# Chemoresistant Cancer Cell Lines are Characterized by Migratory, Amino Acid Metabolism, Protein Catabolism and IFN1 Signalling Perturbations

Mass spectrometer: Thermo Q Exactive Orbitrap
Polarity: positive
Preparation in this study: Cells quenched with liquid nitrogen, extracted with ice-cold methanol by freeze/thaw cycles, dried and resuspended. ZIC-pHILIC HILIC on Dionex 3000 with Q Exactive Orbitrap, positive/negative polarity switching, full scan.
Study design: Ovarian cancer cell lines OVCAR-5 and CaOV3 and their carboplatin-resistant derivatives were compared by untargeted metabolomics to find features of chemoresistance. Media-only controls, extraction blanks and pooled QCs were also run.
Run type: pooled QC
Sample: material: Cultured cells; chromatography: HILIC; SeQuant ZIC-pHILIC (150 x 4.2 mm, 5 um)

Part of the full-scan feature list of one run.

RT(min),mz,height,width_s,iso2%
7.17,124.0526,4.5e6,5,-
7.17,150.0386,3.0e6,8,-
7.17,168.0896,2.7e6,5,-
7.17,290.1023,2.6e6,6,-
7.17,114.0551,2.0e6,5,-
7.17,226.0038,1.3e6,5,-
7.17,131.0162,1.2e6,8,-
7.17,170.1175,1.2e6,5,-
7.17,119.0606,9.5e5,5,-
7.18,161.0920,1.7e6,7,-
7.18,97.0398,1.3e6,7,-
7.20,470.1051,1.8e6,4,-
7.20,199.9880,1.4e6,5,-
7.20,276.7278,1.3e6,29,-
7.20,670.8986,7.9e5,17,-
7.21,149.0462,3.6e6,8,-
7.21,252.1090,1.9e6,8,-
7.21,178.0334,1.2e6,14,-
7.21,747.6086,1.0e6,21,-
7.24,180.0446,1.9e6,14,-
7.24,224.0223,1.6e6,14,-
7.24,682.5727,1.5e6,18,-
7.24,197.1035,1.3e6,13,-
7.24,733.5557,1.2e6,16,-
7.24,246.1351,1.2e6,15,-
7.24,508.7058,9.0e5,26,-
7.24,206.0481,8.4e5,10,-
7.24,784.5825,7.7e5,22,-
7.26,85.0285,2.9e6,13,-
7.26,285.0903,1.1e6,12,-
7.26,814.6269,1.0e6,15,-
7.26,170.0925,8.3e5,9,-
7.27,250.0932,1.4e6,8,-
7.27,232.1098,1.0e6,7,-
7.29,579.9690,2.1e6,22,-
7.29,229.1182,1.1e6,14,-
7.30,621.9856,2.0e6,20,36
7.30,597.6377,7.7e5,16,-
7.32,518.0441,2.4e6,17,-
7.32,519.0398,1.3e6,15,-
